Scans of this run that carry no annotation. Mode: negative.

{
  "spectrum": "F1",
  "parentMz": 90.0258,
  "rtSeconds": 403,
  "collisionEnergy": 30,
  "peak_list": [[60.9913, 1936], [61.9947, 1437], [62.9955, 889], [71.0253, 204], [90.0259, 9999]]
}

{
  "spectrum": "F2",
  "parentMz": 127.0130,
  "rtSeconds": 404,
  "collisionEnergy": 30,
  "peak_list": [[69.0240, 446], [82.0279, 2341], [84.0437, 895], [85.0270, 377], [127.0130, 9999]]
}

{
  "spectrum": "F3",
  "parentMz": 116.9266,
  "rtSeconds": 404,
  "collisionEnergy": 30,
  "peak_list": [[59.0121, 323], [69.0168, 198], [71.0483, 264], [72.0072, 340], [73.0277, 6493], [74.0229, 598], [74.0309, 239], [99.0068, 626], [99.9239, 1372], [116.9266, 9999]]
}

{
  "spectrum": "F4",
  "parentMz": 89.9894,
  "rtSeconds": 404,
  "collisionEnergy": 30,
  "peak_list": [[53.9283, 976], [60.9913, 9999], [61.9947, 8715], [62.9955, 1575], [69.8781, 1531], [69.8814, 2249], [72.0151, 1478], [88.0101, 1167], [89.9894, 9215]]
}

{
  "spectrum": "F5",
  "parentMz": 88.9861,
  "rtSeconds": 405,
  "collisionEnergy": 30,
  "peak_list": [[60.9913, 9999], [71.0119, 398], [88.9861, 5167]]
}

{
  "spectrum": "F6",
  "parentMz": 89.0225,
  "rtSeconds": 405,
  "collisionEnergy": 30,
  "peak_list": [[60.9913, 5146], [71.0120, 390], [87.0070, 162], [89.0225, 9999]]
}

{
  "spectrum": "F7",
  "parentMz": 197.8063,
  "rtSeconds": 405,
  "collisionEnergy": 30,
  "peak_list": [[103.9183, 878], [122.8925, 351], [141.9106, 543], [160.8402, 3210], [162.8373, 8725], [197.8063, 9999]]
}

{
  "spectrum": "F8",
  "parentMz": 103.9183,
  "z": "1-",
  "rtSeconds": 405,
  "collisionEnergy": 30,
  "peak_list": [[59.0120, 542], [72.0072, 105], [72.9913, 1283], [74.0227, 132], [75.0069, 1242], [87.9233, 137], [103.9183, 9999]]
}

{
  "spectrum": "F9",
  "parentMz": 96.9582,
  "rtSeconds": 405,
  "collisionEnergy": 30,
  "peak_list": [[78.9572, 9999], [96.9582, 3584]]
}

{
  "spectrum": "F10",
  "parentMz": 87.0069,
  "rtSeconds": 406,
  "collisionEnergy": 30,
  "peak_list": [[66.4220, 162], [70.1322, 335], [70.1356, 251], [75.1216, 182], [87.0069, 9999]]
}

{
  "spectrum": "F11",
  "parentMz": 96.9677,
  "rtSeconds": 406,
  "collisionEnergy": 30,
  "peak_list": [[78.9572, 9999], [96.9678, 1855]]
}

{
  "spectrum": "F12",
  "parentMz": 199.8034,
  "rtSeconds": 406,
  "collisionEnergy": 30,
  "peak_list": [[59.0119, 212], [61.9864, 222], [88.9862, 392], [103.9184, 739], [110.9679, 715], [124.8892, 265], [139.1110, 307], [143.9074, 283], [156.1012, 212], [162.8373, 6240], [164.8344, 5727], [199.8034, 9999]]
}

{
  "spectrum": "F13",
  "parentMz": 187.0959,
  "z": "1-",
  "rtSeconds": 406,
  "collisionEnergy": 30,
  "peak_list": [[59.0120, 486], [61.9866, 526], [87.9232, 435], [97.0640, 595], [99.9239, 885], [115.9190, 611], [116.9265, 321], [122.8919, 387], [123.9446, 338], [125.0953, 9999], [125.8713, 1338], [126.0985, 691], [141.8662, 2824], [157.8609, 1015], [159.8768, 1743], [159.8919, 411], [169.0850, 304], [187.0958, 7480]]
}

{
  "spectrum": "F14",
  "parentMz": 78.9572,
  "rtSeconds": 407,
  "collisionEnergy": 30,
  "peak_list": [[63.9606, 256], [69.3384, 218], [78.9572, 9999]]
}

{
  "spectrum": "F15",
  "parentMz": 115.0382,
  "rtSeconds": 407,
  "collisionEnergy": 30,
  "peak_list": [[51.0114, 938], [59.0121, 8406], [71.0483, 8978], [72.0072, 1303], [72.0436, 7264], [74.0229, 9999], [88.0383, 5173], [90.0626, 893], [97.9294, 1652], [98.0230, 7239], [99.9235, 5006], [115.0381, 5917]]
}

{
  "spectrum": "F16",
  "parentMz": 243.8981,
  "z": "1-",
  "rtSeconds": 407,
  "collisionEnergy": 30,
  "peak_list": [[61.9866, 9999], [124.8895, 918], [197.9049, 4047], [243.8980, 4084]]
}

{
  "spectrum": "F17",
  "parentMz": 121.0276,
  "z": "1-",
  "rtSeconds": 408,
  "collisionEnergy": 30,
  "peak_list": [[61.9864, 82], [66.0330, 87], [93.0327, 96], [94.0279, 1525], [108.0197, 158], [121.0276, 9999]]
}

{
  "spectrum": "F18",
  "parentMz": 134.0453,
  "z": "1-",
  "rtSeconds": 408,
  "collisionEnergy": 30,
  "peak_list": [[92.0236, 1445], [107.0344, 1847], [134.0453, 9999]]
}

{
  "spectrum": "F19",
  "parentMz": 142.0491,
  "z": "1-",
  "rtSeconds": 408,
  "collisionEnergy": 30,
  "peak_list": [[50.2739, 369], [54.5309, 358], [56.5465, 414], [68.2471, 1578], [68.2511, 1920], [83.2273, 427], [96.8364, 976], [99.0433, 832], [109.0484, 399], [142.0490, 9999]]
}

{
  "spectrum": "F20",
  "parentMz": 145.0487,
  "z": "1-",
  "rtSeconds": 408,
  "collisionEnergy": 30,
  "peak_list": [[73.0275, 825], [79.9720, 764], [81.0329, 900], [83.0484, 9999], [99.0795, 3567], [101.0590, 9574], [102.0330, 5605], [102.0535, 797], [118.9369, 687], [127.0382, 922], [145.0486, 6078]]
}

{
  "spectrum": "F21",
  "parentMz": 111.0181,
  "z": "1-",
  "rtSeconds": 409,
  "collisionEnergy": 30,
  "peak_list": [[67.0172, 83], [67.0283, 87], [68.0122, 133], [70.0116, 84], [70.0279, 74], [83.0482, 61], [111.0181, 9999]]
}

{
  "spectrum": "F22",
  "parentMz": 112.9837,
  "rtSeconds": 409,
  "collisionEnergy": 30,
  "peak_list": [[68.9938, 9999], [69.0328, 2568], [71.0120, 352], [72.0070, 379], [85.0277, 2333], [112.9836, 371]]
}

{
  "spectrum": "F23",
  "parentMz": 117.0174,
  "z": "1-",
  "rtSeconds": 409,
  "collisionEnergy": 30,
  "peak_list": [[59.0121, 437], [71.0484, 451], [72.0073, 796], [73.0277, 9999], [74.0229, 1187], [74.0308, 435], [99.0068, 927], [99.9239, 2192], [117.0175, 2332]]
}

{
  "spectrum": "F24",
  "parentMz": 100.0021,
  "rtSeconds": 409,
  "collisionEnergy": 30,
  "peak_list": [[57.0329, 7187], [59.0119, 1484], [70.0720, 639], [72.9914, 3474], [73.0277, 4295], [83.0116, 456], [100.0022, 9999]]
}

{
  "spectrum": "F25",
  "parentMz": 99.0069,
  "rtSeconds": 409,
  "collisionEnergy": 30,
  "peak_list": [[55.0170, 2590], [71.0120, 4768], [72.9912, 4450], [80.9613, 2500], [99.0068, 9999]]
}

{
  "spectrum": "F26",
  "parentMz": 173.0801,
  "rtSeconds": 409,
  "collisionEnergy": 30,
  "peak_list": [[59.0121, 1391], [61.9864, 549], [83.0482, 503], [111.0796, 9999], [112.0829, 759], [115.9185, 1137], [127.1108, 825], [128.8761, 325], [129.0896, 697], [154.9449, 940], [155.0701, 572], [173.0801, 8236]]
}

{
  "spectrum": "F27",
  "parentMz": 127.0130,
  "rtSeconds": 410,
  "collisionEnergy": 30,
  "peak_list": [[82.0278, 2514], [83.0484, 814], [84.0435, 1035], [86.0227, 854], [127.0128, 9999]]
}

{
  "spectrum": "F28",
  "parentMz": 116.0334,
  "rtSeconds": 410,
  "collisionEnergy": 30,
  "peak_list": [[59.0121, 600], [71.0484, 372], [72.0435, 366], [73.0277, 9999], [74.0229, 521], [88.0387, 433], [98.0231, 445], [99.0068, 984], [99.9239, 2075], [116.0334, 1016]]
}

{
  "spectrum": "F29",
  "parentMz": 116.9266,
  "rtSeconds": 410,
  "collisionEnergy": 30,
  "peak_list": [[59.0121, 396], [72.0072, 340], [73.0277, 7997], [74.0229, 750], [74.0310, 249], [99.0069, 893], [99.9239, 1355], [116.9266, 9999]]
}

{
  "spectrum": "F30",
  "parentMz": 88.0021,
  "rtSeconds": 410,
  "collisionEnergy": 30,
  "peak_list": [[60.9913, 9999], [71.0119, 688]]
}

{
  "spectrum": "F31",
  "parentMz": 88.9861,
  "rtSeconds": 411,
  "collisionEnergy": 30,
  "peak_list": [[59.0120, 302], [60.9913, 9999], [71.0120, 310], [88.9862, 6035]]
}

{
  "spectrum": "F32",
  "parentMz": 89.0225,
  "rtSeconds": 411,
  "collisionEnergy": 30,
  "peak_list": [[60.9913, 5009], [87.0072, 178], [89.0225, 9999]]
}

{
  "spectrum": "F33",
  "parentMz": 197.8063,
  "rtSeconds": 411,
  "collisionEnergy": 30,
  "peak_list": [[103.9183, 1113], [122.8923, 351], [141.9107, 507], [160.8403, 3340], [162.8373, 8964], [197.8063, 9999]]
}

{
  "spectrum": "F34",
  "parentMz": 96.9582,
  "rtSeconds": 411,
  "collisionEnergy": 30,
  "peak_list": [[78.9572, 9999], [96.9582, 3620]]
}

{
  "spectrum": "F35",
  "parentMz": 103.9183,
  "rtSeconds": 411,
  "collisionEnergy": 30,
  "peak_list": [[59.0118, 525], [72.9913, 1129], [74.0230, 95], [75.0069, 1057], [87.9233, 223], [88.0351, 87], [103.9183, 9999]]
}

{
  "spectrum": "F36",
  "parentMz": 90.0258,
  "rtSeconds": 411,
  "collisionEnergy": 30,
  "peak_list": [[51.9769, 233], [60.9912, 2406], [61.9947, 1892], [62.9953, 1050], [90.0258, 9999]]
}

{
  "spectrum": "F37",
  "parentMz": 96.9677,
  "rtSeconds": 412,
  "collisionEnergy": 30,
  "peak_list": [[78.9572, 9999], [96.9678, 1837]]
}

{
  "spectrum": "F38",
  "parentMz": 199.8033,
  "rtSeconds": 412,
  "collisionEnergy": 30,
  "peak_list": [[88.9864, 442], [103.9185, 640], [110.9681, 619], [139.1109, 255], [162.8373, 6098], [164.8344, 5449], [183.1010, 196], [199.8034, 9999]]
}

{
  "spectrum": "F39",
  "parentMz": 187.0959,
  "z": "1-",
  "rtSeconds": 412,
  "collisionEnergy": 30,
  "peak_list": [[59.0119, 499], [61.9866, 690], [87.9234, 648], [97.0639, 496], [99.9239, 1312], [103.9183, 348], [115.9184, 844], [116.9266, 455], [122.8922, 382], [123.9446, 418], [125.0952, 9999], [125.8712, 2287], [126.0987, 727], [141.8663, 3225], [142.8961, 386], [157.8610, 1499], [159.8771, 2014], [187.0958, 8793]]
}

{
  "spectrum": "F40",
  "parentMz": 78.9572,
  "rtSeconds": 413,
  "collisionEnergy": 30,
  "peak_list": [[63.9608, 200], [69.3396, 105], [78.9572, 9999]]
}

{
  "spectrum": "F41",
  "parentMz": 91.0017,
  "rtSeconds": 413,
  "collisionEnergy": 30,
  "peak_list": [[60.9915, 2641], [62.9955, 9999], [63.0426, 2298], [65.0127, 2733], [81.0973, 2060]]
}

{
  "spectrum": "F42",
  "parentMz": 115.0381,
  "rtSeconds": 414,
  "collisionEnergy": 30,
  "peak_list": [[59.0121, 9709], [70.0282, 691], [71.0120, 1127], [71.0483, 6675], [72.0436, 6742], [74.0229, 9999], [88.0384, 8763], [98.0227, 7850], [99.9236, 3917], [115.0382, 6909]]
}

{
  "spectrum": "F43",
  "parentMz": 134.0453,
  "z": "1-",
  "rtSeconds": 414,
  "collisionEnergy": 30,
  "peak_list": [[92.0236, 1407], [107.0344, 1730], [108.0374, 58], [134.0453, 9999]]
}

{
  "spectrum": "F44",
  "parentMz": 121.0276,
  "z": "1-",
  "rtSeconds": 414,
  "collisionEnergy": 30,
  "peak_list": [[66.0330, 139], [93.0326, 96], [94.0280, 1548], [108.0197, 159], [121.0276, 9999]]
}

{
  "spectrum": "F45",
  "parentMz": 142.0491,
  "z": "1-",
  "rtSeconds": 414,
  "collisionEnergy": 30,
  "peak_list": [[58.0281, 452], [71.0482, 576], [85.0277, 757], [99.0432, 1858], [127.9847, 492], [142.0490, 9999]]
}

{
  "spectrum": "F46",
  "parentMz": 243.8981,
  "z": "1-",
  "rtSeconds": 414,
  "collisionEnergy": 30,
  "peak_list": [[61.9866, 9999], [99.9240, 384], [124.8893, 781], [197.9048, 4008], [243.8980, 3996]]
}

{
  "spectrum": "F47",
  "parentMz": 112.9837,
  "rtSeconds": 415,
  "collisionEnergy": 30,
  "peak_list": [[68.9938, 9999], [69.0328, 2435], [85.0277, 2663]]
}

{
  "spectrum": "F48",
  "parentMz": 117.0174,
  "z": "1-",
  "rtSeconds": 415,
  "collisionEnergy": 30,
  "peak_list": [[59.0121, 603], [71.0482, 384], [72.0073, 720], [73.0277, 9999], [74.0229, 1305], [74.0310, 364], [99.0070, 838], [99.9239, 2022], [100.9239, 312], [117.0175, 2178]]
}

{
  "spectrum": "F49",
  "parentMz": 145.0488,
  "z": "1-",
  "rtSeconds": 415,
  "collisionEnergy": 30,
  "peak_list": [[70.0717, 1495], [71.0118, 823], [83.0483, 9560], [84.0517, 1189], [99.0796, 1811], [101.0590, 9999], [102.0332, 5922], [118.0283, 1100], [145.0485, 7211]]
}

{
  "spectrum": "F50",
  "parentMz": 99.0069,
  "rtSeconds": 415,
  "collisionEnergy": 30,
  "peak_list": [[55.0170, 2612], [71.0120, 4814], [72.9912, 3274], [80.9612, 1616], [99.0069, 9999]]
}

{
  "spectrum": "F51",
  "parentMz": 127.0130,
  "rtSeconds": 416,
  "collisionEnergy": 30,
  "peak_list": [[55.0170, 453], [78.9522, 396], [78.9683, 364], [82.0279, 2566], [83.0118, 441], [83.0483, 635], [84.0435, 1059], [85.0279, 533], [99.0068, 505], [127.0129, 9999]]
}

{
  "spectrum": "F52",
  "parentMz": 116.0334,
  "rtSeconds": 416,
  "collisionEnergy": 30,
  "peak_list": [[59.0120, 536], [71.0484, 393], [72.0435, 397], [73.0277, 9999], [74.0229, 467], [88.0384, 367], [98.0228, 455], [99.0068, 953], [99.9239, 1899], [116.0334, 992]]
}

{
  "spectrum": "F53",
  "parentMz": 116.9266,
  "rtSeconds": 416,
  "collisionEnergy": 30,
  "peak_list": [[59.0121, 420], [69.0162, 202], [71.0484, 215], [72.0072, 360], [73.0277, 6567], [74.0230, 641], [74.0308, 225], [99.0067, 663], [99.9239, 1433], [116.9266, 9999]]
}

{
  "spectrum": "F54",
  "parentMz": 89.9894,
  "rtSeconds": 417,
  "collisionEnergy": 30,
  "peak_list": [[60.9913, 9645], [61.9947, 6153], [62.9956, 6169], [89.9895, 9999]]
}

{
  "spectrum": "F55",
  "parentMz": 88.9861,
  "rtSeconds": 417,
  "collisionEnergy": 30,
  "peak_list": [[60.9913, 9999], [71.0118, 518], [87.0063, 324], [88.9862, 6151]]
}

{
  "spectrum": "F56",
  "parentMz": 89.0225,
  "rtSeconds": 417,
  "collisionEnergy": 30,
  "peak_list": [[60.9913, 5805], [71.0119, 230], [89.0225, 9999]]
}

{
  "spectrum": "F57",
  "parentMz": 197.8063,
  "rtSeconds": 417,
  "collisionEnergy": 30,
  "peak_list": [[103.9183, 933], [122.8922, 252], [141.9106, 493], [160.8403, 3134], [162.8373, 8124], [197.8063, 9999]]
}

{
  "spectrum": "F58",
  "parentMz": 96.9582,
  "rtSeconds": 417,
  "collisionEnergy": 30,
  "peak_list": [[78.9572, 9999], [96.9582, 3379]]
}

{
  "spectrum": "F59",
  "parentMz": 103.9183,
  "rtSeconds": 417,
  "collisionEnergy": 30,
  "peak_list": [[59.0119, 452], [72.9912, 1390], [75.0069, 1229], [87.9234, 210], [103.9183, 9999]]
}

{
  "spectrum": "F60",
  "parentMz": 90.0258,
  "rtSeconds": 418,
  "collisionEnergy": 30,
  "peak_list": [[60.9914, 1577], [61.9948, 1654], [62.9955, 720], [71.0240, 255], [90.0259, 9999]]
}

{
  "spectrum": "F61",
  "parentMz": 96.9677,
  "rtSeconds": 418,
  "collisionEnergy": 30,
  "peak_list": [[78.9572, 9999], [96.9678, 1811]]
}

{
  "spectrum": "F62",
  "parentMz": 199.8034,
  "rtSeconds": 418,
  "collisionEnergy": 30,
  "peak_list": [[61.9864, 352], [88.9861, 439], [103.9181, 858], [110.9681, 832], [143.9076, 318], [162.8374, 6435], [164.8344, 5834], [199.8035, 9999]]
}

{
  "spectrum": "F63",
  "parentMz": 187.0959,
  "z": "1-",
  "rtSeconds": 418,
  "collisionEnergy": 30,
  "peak_list": [[59.0119, 551], [61.9865, 478], [78.9574, 316], [87.9232, 506], [97.0638, 591], [99.9238, 1300], [115.9187, 702], [116.9265, 389], [122.8922, 387], [125.0953, 9999], [125.8713, 2280], [126.0985, 500], [141.8662, 3208], [157.8612, 1133], [159.8770, 1774], [169.0848, 332], [187.0959, 6816]]
}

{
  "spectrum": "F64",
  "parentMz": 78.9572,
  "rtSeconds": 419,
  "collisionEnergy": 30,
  "peak_list": [[63.9607, 211], [69.3376, 192], [78.9572, 9999]]
}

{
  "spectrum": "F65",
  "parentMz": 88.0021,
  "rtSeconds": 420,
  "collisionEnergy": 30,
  "peak_list": [[60.9913, 9999]]
}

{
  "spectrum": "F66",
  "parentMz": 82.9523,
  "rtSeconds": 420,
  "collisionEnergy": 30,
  "peak_list": [[66.9574, 424], [82.9523, 9999]]
}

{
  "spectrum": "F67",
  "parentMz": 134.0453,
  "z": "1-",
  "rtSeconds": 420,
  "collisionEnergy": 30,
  "peak_list": [[92.0235, 1545], [107.0344, 1971], [134.0453, 9999]]
}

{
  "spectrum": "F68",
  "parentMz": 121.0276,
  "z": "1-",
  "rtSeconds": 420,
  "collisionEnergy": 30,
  "peak_list": [[66.0331, 87], [94.0279, 1579], [108.0196, 83], [121.0276, 9999]]
}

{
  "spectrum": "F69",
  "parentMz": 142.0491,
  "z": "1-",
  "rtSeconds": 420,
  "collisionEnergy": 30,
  "peak_list": [[99.0431, 601], [99.0796, 532], [114.0539, 514], [126.9307, 373], [129.1495, 424], [142.0491, 9999]]
}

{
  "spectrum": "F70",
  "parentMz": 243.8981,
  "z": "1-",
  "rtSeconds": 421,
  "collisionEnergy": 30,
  "peak_list": [[61.9866, 9999], [124.8896, 886], [197.9048, 4011], [243.8979, 4736]]
}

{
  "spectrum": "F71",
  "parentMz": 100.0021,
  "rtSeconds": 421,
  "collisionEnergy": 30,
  "peak_list": [[51.0140, 361], [54.0203, 323], [57.0328, 5854], [59.0121, 1432], [71.0117, 669], [72.9913, 2882], [73.0275, 3589], [83.0119, 627], [100.0021, 9999]]
}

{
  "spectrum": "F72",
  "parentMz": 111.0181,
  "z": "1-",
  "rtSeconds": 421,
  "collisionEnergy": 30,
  "peak_list": [[55.0171, 63], [67.0171, 122], [67.0282, 122], [68.0124, 83], [70.0091, 128], [78.9573, 70], [87.9551, 58], [109.0643, 57], [111.0181, 9999]]
}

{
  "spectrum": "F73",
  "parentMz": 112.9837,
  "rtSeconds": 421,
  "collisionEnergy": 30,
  "peak_list": [[57.0328, 346], [68.9938, 9999], [69.0328, 2871], [85.0276, 1999], [112.9836, 379]]
}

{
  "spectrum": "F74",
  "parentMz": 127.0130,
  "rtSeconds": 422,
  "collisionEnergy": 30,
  "peak_list": [[82.0279, 2544], [83.0121, 726], [83.0485, 604], [84.0436, 882], [127.0129, 9999]]
}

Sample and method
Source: Homo sapiens
Preparation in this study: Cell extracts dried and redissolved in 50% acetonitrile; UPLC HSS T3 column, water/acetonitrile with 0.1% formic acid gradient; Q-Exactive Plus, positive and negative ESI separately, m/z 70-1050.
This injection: method: negative mode, HSS T3 reversed phase; strain: RKO; treatment: nicotinamide 10 mM for 6 h, then pyruvate deprivation; time: 72 h pyruvate deprivation; material: colorectal cancer cells; genotype: wild type (negative control shRNA)
Dataset: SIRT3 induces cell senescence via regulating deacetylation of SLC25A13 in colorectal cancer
